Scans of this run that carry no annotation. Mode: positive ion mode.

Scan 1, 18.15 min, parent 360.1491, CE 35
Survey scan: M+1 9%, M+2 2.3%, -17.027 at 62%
# m/z INTENSITY
344.070 1.000
332.279 0.195
279.838 0.153
343.216 0.137
326.115 0.110
353.245 0.086
313.161 0.064
308.004 0.041

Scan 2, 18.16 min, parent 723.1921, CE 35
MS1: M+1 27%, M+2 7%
# m/z INTENSITY
347.289 1.000
436.665 0.487
559.336 0.224
627.176 0.173

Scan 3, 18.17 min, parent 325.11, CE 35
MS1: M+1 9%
# m/z INTENSITY
268.146 1.000
269.236 0.249
212.041 0.036

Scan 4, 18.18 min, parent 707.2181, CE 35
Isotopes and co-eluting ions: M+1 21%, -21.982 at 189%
# m/z INTENSITY
691.251 1.000
365.371 0.549
673.116 0.433
366.237 0.398
529.098 0.314
367.228 0.245
649.098 0.206
511.107 0.143
492.848 0.135
655.182 0.047
677.245 0.041
589.244 0.034
547.446 0.026
408.948 0.026

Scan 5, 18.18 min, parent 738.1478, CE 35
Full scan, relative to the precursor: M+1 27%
# m/z INTENSITY
619.024 1.000
577.097 0.274
456.356 0.161
678.919 0.151
397.158 0.135
457.236 0.097
547.046 0.074
558.784 0.074
276.872 0.054
529.019 0.048
538.920 0.044
568.576 0.043
538.180 0.039
649.081 0.036

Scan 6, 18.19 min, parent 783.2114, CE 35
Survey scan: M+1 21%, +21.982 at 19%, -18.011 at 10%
# m/z INTENSITY
440.963 1.000
737.559 0.396
745.176 0.281
282.713 0.244
365.358 0.083

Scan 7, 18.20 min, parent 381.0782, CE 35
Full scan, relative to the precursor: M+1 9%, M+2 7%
# m/z INTENSITY
220.108 1.000
373.302 0.342
375.727 0.109
336.180 0.085
183.179 0.070
317.098 0.046
320.786 0.046
210.221 0.043
363.251 0.036
291.072 0.036
323.089 0.033
201.963 0.027
364.243 0.023

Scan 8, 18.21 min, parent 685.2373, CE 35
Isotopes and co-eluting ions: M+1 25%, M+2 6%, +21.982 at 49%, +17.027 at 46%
# m/z INTENSITY
666.873 1.000
342.627 0.350

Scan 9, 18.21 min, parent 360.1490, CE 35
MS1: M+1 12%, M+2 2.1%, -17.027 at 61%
# m/z INTENSITY
342.853 1.000
325.046 0.251
306.690 0.161
288.708 0.056
162.829 0.036

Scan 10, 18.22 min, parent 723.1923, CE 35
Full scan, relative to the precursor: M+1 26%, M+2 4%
# m/z INTENSITY
381.179 1.000
476.080 0.097

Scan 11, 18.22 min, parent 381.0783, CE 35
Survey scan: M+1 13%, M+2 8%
# m/z INTENSITY
291.212 1.000
363.682 0.420
352.972 0.146
340.034 0.141
321.703 0.130

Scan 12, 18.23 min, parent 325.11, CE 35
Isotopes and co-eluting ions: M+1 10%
# m/z INTENSITY
268.170 1.000
269.218 0.276
212.124 0.044
162.860 0.030

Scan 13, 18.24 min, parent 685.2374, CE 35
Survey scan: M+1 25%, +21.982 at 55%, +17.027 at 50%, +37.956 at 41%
# m/z INTENSITY
667.073 1.000
342.968 0.860
648.922 0.540
504.962 0.283
666.314 0.249
325.075 0.207
519.563 0.193
625.296 0.065
486.425 0.046
521.466 0.044
389.250 0.023

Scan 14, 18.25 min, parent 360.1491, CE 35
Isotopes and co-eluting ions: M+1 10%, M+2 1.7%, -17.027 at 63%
# m/z INTENSITY
343.004 1.000
324.901 0.252
342.372 0.080
307.011 0.049
306.190 0.049
180.854 0.026

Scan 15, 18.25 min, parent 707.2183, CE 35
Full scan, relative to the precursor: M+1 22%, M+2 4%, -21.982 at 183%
# m/z INTENSITY
365.197 1.000

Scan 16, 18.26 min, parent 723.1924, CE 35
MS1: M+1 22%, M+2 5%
# m/z INTENSITY
632.869 1.000
381.423 0.625
625.260 0.222

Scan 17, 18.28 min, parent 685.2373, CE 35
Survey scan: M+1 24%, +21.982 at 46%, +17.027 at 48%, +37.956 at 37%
# m/z INTENSITY
666.880 1.000
648.728 0.375
342.771 0.359
667.539 0.081
504.902 0.063
200.947 0.040
203.775 0.030
324.766 0.026

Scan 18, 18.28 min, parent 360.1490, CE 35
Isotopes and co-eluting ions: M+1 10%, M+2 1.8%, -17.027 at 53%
# m/z INTENSITY
343.005 1.000
342.376 0.175
306.723 0.064
325.146 0.050
324.379 0.046

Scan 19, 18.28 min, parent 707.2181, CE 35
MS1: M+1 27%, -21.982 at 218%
# m/z INTENSITY
365.149 1.000

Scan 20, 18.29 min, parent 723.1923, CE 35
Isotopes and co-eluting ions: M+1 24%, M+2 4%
# m/z INTENSITY
381.258 1.000
693.494 0.195
552.115 0.170
522.125 0.108
625.066 0.050
561.033 0.036

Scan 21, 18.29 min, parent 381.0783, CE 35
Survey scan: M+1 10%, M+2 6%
# m/z INTENSITY
320.845 1.000
312.061 0.912
363.115 0.885
325.148 0.445
257.324 0.377
291.237 0.319
337.133 0.242
356.171 0.239
259.899 0.159
324.302 0.145
315.071 0.119

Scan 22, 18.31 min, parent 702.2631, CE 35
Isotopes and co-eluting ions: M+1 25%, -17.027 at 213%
# m/z INTENSITY
530.797 1.000
540.146 0.235
665.949 0.198
611.839 0.183
562.301 0.158
469.672 0.123
474.867 0.091
579.953 0.064
684.716 0.052
352.756 0.041
688.038 0.041
342.713 0.030

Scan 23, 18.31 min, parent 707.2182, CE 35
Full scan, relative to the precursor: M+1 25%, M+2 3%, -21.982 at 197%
# m/z INTENSITY
365.271 1.000
338.028 0.023

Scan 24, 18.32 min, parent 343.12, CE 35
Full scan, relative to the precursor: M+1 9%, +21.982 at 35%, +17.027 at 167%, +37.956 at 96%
# m/z INTENSITY
324.800 1.000
162.803 0.137
181.084 0.039

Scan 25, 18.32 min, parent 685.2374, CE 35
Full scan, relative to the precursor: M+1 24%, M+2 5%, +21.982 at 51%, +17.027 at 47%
# m/z INTENSITY
515.213 1.000
345.196 0.396
461.900 0.203

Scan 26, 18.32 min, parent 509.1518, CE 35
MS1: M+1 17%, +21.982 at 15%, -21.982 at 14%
# m/z INTENSITY
342.826 1.000
459.994 0.798
355.285 0.335
167.000 0.259
419.305 0.259
338.864 0.258
304.929 0.236
325.099 0.210
463.273 0.197
341.696 0.159
163.158 0.090

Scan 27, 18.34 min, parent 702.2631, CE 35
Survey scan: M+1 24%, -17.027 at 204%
# m/z INTENSITY
530.604 1.000
684.690 0.402
580.162 0.365
501.231 0.273
574.630 0.213
598.069 0.136
683.778 0.124
459.821 0.112
531.316 0.109
560.306 0.080

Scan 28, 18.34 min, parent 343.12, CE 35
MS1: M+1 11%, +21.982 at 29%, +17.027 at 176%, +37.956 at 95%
# m/z INTENSITY
324.842 1.000
162.837 0.066
306.851 0.032

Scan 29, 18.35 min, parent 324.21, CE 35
# m/z INTENSITY
268.183 1.000
212.140 0.036
305.960 0.030

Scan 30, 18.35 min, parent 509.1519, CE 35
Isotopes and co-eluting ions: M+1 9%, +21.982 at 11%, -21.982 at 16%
# m/z INTENSITY
343.000 1.000
324.922 0.465
500.322 0.214
381.207 0.111
162.827 0.073
481.184 0.063
306.178 0.062
394.069 0.057
148.155 0.035

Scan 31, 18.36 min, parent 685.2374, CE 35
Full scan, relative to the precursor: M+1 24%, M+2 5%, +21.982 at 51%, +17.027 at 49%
# m/z INTENSITY
589.322 1.000
515.529 0.898
637.408 0.897
343.259 0.788
507.018 0.760
656.705 0.700
596.821 0.688
597.709 0.662
635.022 0.506
568.111 0.425
486.917 0.419
491.420 0.403
627.089 0.306
669.159 0.298

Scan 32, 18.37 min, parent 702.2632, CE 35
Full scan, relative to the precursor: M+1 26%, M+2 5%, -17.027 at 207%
# m/z INTENSITY
530.506 1.000
580.069 0.311
685.021 0.165
533.602 0.146
531.251 0.120
555.089 0.055
501.928 0.049
536.317 0.046

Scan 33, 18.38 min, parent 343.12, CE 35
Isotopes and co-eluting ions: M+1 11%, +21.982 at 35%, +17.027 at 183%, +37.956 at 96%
# m/z INTENSITY
324.846 1.000
162.943 0.092
180.810 0.068
306.791 0.048

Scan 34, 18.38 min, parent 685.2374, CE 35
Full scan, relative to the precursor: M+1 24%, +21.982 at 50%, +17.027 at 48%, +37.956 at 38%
# m/z INTENSITY
669.150 1.000
430.987 0.707
342.974 0.663
650.145 0.601
505.960 0.539

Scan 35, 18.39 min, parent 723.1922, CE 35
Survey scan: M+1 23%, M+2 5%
# m/z INTENSITY
381.217 1.000
382.283 0.781
680.283 0.235
704.724 0.193
615.613 0.125

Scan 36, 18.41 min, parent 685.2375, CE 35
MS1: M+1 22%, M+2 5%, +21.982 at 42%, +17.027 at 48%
# m/z INTENSITY
667.948 1.000
493.958 0.297
641.795 0.286
506.194 0.168
435.348 0.086
488.061 0.068

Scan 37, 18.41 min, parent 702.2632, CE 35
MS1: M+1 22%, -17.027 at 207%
# m/z INTENSITY
684.758 1.000
580.973 0.442
360.891 0.440
505.737 0.403
541.753 0.279

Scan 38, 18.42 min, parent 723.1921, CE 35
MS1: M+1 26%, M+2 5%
# m/z INTENSITY
552.542 1.000
382.241 0.267
381.186 0.240
539.956 0.197
553.234 0.193
505.225 0.150
486.061 0.143
492.839 0.113
709.092 0.062

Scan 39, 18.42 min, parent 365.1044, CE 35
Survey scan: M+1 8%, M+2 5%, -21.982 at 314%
# m/z INTENSITY
305.142 1.000
347.222 0.725
203.115 0.107
245.202 0.052
275.159 0.040
348.125 0.037
184.885 0.032

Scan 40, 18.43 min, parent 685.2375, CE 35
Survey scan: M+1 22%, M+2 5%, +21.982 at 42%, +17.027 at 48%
# m/z INTENSITY
668.991 1.000
514.549 0.635
506.615 0.622
507.614 0.551
495.016 0.550
589.072 0.400
567.968 0.384
431.221 0.294
486.866 0.261
270.977 0.162
525.021 0.138

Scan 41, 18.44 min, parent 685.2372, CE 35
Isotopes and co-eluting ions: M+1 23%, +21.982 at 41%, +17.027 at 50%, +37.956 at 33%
# m/z INTENSITY
444.787 1.000
341.857 0.780
649.142 0.726
325.927 0.659
668.247 0.594
596.227 0.338
649.977 0.313
545.803 0.303
667.115 0.293
563.779 0.167
650.864 0.158
343.300 0.137

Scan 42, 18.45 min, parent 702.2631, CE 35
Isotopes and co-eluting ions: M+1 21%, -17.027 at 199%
# m/z INTENSITY
531.860 1.000
614.549 0.241
480.361 0.189
670.505 0.116
611.652 0.112
530.881 0.098
642.920 0.067

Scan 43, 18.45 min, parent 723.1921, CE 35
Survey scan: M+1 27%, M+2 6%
# m/z INTENSITY
535.377 1.000
381.227 0.882
694.254 0.603
626.149 0.292
382.327 0.189
560.831 0.151

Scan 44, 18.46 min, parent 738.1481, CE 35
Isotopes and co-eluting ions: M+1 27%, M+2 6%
# m/z INTENSITY
456.105 1.000
679.189 0.213
677.959 0.124
395.971 0.106
619.143 0.099
702.134 0.083
719.996 0.074
528.337 0.053
537.222 0.049
688.599 0.047
542.007 0.044
317.134 0.038
486.213 0.033
396.988 0.029

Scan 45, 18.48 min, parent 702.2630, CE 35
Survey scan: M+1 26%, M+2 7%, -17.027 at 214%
# m/z INTENSITY
613.241 1.000
686.488 0.984
589.830 0.506
451.323 0.357
671.044 0.330
684.701 0.271
668.804 0.213
612.482 0.172
625.183 0.138
656.877 0.138
531.811 0.101
687.294 0.100

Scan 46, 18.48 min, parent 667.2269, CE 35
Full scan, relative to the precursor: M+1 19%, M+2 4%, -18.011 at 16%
# m/z INTENSITY
324.693 1.000
487.017 0.625
365.265 0.615
343.023 0.519
648.635 0.457
618.038 0.404
649.235 0.343
544.314 0.305
545.369 0.295
474.192 0.274
630.871 0.262
533.192 0.118
516.054 0.085

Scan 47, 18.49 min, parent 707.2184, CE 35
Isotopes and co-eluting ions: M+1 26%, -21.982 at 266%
# m/z INTENSITY
365.271 1.000
366.283 0.390

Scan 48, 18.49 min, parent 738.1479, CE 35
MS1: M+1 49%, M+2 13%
# m/z INTENSITY
456.209 1.000
396.101 0.219
720.220 0.217
509.962 0.175
679.186 0.123
537.758 0.115
438.087 0.072
491.751 0.054
454.933 0.053
709.266 0.050
618.818 0.046
558.371 0.045
294.106 0.036
620.172 0.035

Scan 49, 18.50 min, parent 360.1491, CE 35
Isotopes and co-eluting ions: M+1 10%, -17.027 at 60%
# m/z INTENSITY
343.855 1.000
353.227 0.140
326.048 0.110
287.779 0.040
332.300 0.040
280.193 0.037
352.283 0.032
307.826 0.028
163.093 0.024
218.788 0.024
206.975 0.021

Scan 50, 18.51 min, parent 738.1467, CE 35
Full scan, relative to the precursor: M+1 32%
# m/z INTENSITY
456.082 1.000
720.090 0.089
438.235 0.066
567.092 0.065
396.023 0.056
679.151 0.048
618.974 0.048
521.900 0.043
397.073 0.040
557.906 0.028
492.110 0.025

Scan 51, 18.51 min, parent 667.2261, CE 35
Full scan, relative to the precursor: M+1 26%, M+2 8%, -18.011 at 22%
# m/z INTENSITY
486.899 1.000
648.772 0.915
325.017 0.516
342.864 0.301
576.922 0.250
607.288 0.245
505.266 0.239
612.638 0.108
649.447 0.106
526.739 0.102
622.449 0.094
469.087 0.072
545.320 0.051

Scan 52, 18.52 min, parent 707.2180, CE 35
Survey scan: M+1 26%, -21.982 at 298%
# m/z INTENSITY
365.181 1.000
366.185 0.576
648.063 0.106
408.142 0.039
527.701 0.035

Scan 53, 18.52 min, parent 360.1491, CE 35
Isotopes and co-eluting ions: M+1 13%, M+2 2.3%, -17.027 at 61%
# m/z INTENSITY
344.223 1.000
325.873 0.517
352.955 0.213
332.245 0.128
307.873 0.114
317.256 0.105
331.369 0.101
324.732 0.083
271.128 0.076
181.981 0.060
316.043 0.054
302.039 0.053
237.984 0.053
315.045 0.046

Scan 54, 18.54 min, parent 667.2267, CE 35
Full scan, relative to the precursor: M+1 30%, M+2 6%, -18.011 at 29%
# m/z INTENSITY
649.091 1.000
486.948 0.662
325.068 0.501
648.371 0.497
464.456 0.343
502.687 0.255
366.810 0.216
343.060 0.194
505.019 0.193
556.936 0.152
547.818 0.119
568.958 0.113
241.216 0.103
312.662 0.097

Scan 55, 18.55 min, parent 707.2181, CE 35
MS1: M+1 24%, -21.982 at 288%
# m/z INTENSITY
365.255 1.000
366.227 0.768
304.983 0.040

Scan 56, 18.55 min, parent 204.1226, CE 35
# m/z INTENSITY
144.912 1.000
84.917 0.468
186.079 0.064
60.013 0.053
113.926 0.049
167.948 0.038

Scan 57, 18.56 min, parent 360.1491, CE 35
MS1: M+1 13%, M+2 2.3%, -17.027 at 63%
# m/z INTENSITY
344.015 1.000
325.921 0.232
342.999 0.185
307.707 0.129
333.095 0.118
352.277 0.103
180.820 0.058
290.029 0.050
280.206 0.046
319.943 0.044
354.765 0.030
281.305 0.024
175.061 0.024
284.903 0.024

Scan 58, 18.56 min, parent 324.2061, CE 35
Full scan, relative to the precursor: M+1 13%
# m/z INTENSITY
268.152 1.000
305.927 0.056
212.151 0.040

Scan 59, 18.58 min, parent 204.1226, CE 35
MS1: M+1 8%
# m/z INTENSITY
144.883 1.000
186.057 0.053
59.948 0.050
113.977 0.033

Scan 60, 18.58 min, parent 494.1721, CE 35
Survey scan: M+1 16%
# m/z INTENSITY
152.067 1.000
435.010 0.929
396.156 0.516
475.523 0.217
331.775 0.090
389.952 0.072
379.149 0.070
476.443 0.045
421.925 0.041
378.170 0.034
458.079 0.034
429.169 0.027
356.014 0.026
477.255 0.025

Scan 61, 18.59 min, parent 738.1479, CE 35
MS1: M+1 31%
# m/z INTENSITY
619.012 1.000
457.151 0.222
456.191 0.216
538.045 0.157
567.765 0.143
577.059 0.129
679.084 0.123
528.783 0.078
397.046 0.077
708.940 0.061
648.975 0.048
568.523 0.047
336.239 0.045
680.300 0.043

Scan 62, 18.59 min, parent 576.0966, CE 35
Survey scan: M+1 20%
# m/z INTENSITY
456.090 1.000
396.089 0.521
486.118 0.257
558.130 0.132
485.081 0.073
557.475 0.064
468.227 0.027
531.746 0.024
437.940 0.024
516.093 0.023

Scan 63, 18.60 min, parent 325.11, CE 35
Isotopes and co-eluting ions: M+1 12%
# m/z INTENSITY
268.177 1.000
269.257 0.460
307.043 0.053
212.052 0.041
235.104 0.037

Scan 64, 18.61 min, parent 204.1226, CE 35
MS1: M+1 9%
# m/z INTENSITY
144.874 1.000
59.998 0.047
186.036 0.031
113.975 0.021

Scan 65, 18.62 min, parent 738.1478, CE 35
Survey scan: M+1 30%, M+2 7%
# m/z INTENSITY
619.046 1.000
538.045 0.528
567.783 0.327
457.150 0.222
679.035 0.207
456.193 0.201
577.225 0.190
397.204 0.175
558.895 0.152
680.067 0.091
507.929 0.072
708.506 0.065
721.190 0.058
529.191 0.052

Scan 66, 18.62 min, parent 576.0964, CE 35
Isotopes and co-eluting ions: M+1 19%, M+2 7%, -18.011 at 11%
# m/z INTENSITY
456.098 1.000
396.047 0.275
486.156 0.237
558.041 0.139
438.181 0.048
485.025 0.037
395.160 0.021

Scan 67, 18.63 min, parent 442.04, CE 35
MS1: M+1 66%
# m/z INTENSITY
396.077 1.000
395.391 0.110
233.963 0.020

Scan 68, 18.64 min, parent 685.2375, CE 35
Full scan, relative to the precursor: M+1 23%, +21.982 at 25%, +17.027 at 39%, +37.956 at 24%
# m/z INTENSITY
565.966 1.000
667.349 0.926
564.585 0.608
648.855 0.490
342.850 0.477
504.282 0.386
585.746 0.376
666.550 0.358
324.930 0.349
504.993 0.261
654.648 0.252
595.119 0.245
596.239 0.229
392.749 0.225

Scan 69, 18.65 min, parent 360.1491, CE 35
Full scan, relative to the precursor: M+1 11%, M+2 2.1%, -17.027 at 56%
# m/z INTENSITY
342.967 1.000
324.863 0.186
342.367 0.110
288.315 0.032
305.334 0.027
289.166 0.023

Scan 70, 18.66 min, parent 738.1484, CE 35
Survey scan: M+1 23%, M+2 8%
# m/z INTENSITY
619.024 1.000
538.006 0.409
457.108 0.238
397.229 0.197
507.799 0.197
456.168 0.128
577.115 0.127
567.740 0.114
568.417 0.104
709.370 0.096
720.982 0.083
679.025 0.073
558.675 0.062
546.841 0.061

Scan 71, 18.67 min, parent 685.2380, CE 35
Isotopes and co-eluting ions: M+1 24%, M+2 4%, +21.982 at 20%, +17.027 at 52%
# m/z INTENSITY
666.491 1.000
343.070 0.896
640.994 0.420
648.961 0.230
646.617 0.221
493.106 0.214
667.327 0.161
325.266 0.159
487.022 0.094
594.574 0.092
495.165 0.078
504.435 0.072

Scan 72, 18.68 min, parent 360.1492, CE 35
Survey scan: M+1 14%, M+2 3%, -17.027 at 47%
# m/z INTENSITY
342.940 1.000
324.906 0.292
306.897 0.181
324.279 0.088
162.823 0.062
270.157 0.055
306.159 0.039
288.898 0.021
294.070 0.020

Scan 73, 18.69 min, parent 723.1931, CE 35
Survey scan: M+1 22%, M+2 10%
# m/z INTENSITY
559.835 1.000
533.143 0.717
432.328 0.639
381.152 0.600
658.909 0.574
545.993 0.451
538.827 0.394
615.240 0.375
232.735 0.200
461.276 0.186
531.810 0.124

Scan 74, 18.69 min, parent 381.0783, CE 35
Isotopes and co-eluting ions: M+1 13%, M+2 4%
# m/z INTENSITY
375.446 1.000
355.851 0.931
340.140 0.800
368.363 0.763
351.418 0.691
292.932 0.674
199.049 0.618
156.160 0.487
307.042 0.438
339.032 0.432
226.243 0.389
291.852 0.368
266.797 0.321
185.160 0.282

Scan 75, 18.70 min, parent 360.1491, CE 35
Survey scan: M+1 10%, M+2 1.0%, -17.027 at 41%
# m/z INTENSITY
342.989 1.000
270.240 0.897
324.319 0.543
342.296 0.484
324.981 0.375
294.225 0.317
347.988 0.281
223.029 0.170
253.859 0.138
341.685 0.124
353.846 0.113
259.072 0.110
307.241 0.084
129.092 0.070

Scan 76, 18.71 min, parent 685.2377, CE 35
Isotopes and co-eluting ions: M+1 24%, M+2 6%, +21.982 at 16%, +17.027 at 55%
# m/z INTENSITY
640.833 1.000
666.867 0.888
492.694 0.854
513.489 0.372
342.837 0.363
486.971 0.253
504.886 0.214
667.645 0.174
233.269 0.156
564.661 0.123
635.903 0.115
588.999 0.104
567.179 0.103
637.922 0.101

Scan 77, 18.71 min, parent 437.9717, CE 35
# m/z INTENSITY
394.018 1.000

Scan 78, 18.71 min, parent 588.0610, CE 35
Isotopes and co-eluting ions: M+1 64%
# m/z INTENSITY
544.168 1.000
394.994 0.627
334.960 0.250
402.214 0.213
396.130 0.185
569.173 0.170
384.287 0.118
275.069 0.089
552.441 0.080
570.289 0.068
227.009 0.067
346.776 0.059
398.031 0.056
379.814 0.055

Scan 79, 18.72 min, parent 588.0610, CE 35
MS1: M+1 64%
# m/z INTENSITY
397.062 1.000
336.840 0.420
277.031 0.241
570.990 0.149
330.967 0.120
427.115 0.068
319.058 0.068
529.116 0.044
544.063 0.038
378.998 0.034
402.095 0.034
545.075 0.029
499.010 0.026
349.031 0.023

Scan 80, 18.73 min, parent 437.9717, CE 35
# m/z INTENSITY
394.063 1.000

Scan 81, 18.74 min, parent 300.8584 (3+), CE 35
# m/z INTENSITY
295.197 1.000
386.558 0.486
377.541 0.483
289.341 0.481
368.659 0.305
367.606 0.184
258.031 0.134
312.229 0.130
376.524 0.126
320.900 0.125
389.328 0.101
279.882 0.099
512.477 0.090
148.026 0.089

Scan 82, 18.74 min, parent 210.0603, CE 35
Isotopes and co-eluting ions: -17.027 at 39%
# m/z INTENSITY
192.844 1.000
174.917 0.057

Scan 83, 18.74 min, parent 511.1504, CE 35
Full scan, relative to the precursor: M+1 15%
# m/z INTENSITY
477.453 1.000
343.077 0.813
478.452 0.784
493.022 0.439
462.034 0.371
451.831 0.347
501.807 0.342
475.078 0.210
435.226 0.195
428.845 0.191
452.466 0.171
393.113 0.168
437.521 0.156
499.175 0.152

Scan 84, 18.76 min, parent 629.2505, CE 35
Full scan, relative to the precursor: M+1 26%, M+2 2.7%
# m/z INTENSITY
612.257 1.000
611.318 0.571
483.180 0.319
484.202 0.299
594.223 0.285
369.112 0.150
372.265 0.139
501.128 0.097
261.184 0.081
389.278 0.067
354.133 0.061
595.195 0.060
455.116 0.049
371.166 0.033

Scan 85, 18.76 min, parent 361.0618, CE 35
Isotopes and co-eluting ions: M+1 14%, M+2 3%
# m/z INTENSITY
169.024 1.000
351.910 0.661
351.270 0.175
343.222 0.057
352.900 0.041
354.215 0.024
270.174 0.022

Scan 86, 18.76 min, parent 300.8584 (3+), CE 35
# m/z INTENSITY
295.158 1.000
289.450 0.738
377.585 0.610
386.552 0.392
368.629 0.340
376.523 0.221
367.559 0.188
320.730 0.159
270.167 0.131
248.005 0.122
258.029 0.120
389.285 0.118
148.004 0.112
312.386 0.110

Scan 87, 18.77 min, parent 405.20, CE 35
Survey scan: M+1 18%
# m/z INTENSITY
387.210 1.000
235.028 0.766
300.159 0.617
217.040 0.414
170.966 0.153
199.102 0.031
386.245 0.022

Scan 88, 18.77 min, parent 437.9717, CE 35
# m/z INTENSITY
394.009 1.000
341.772 0.124
420.187 0.026

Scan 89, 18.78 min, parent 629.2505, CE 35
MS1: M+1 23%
# m/z INTENSITY
612.260 1.000
611.311 0.571
483.201 0.385
484.253 0.299
594.168 0.267
369.121 0.183
372.312 0.114
261.165 0.071
595.223 0.063
389.275 0.061
455.190 0.057
501.390 0.055
354.236 0.054
355.145 0.050

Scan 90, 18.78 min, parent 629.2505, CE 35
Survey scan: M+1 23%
# m/z INTENSITY
612.312 1.000
611.512 0.751
483.267 0.363
484.207 0.281
613.238 0.272
594.238 0.235
369.192 0.140
372.069 0.126
595.237 0.121
389.305 0.071
261.231 0.068
485.335 0.063
501.313 0.055
354.239 0.053

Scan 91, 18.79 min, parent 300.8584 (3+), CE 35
# m/z INTENSITY
295.226 1.000
289.546 0.451
386.522 0.298
377.383 0.267
368.585 0.214
378.088 0.169
321.051 0.159
367.581 0.143
288.915 0.124
270.241 0.122
148.059 0.104
389.375 0.101
312.273 0.089
369.518 0.087

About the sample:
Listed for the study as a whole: food metagenome, blank sample
Acquired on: LTQ-FT (Thermo Fisher Scientific)
Sample: organism: food metagenome; food: Yogurt
Title: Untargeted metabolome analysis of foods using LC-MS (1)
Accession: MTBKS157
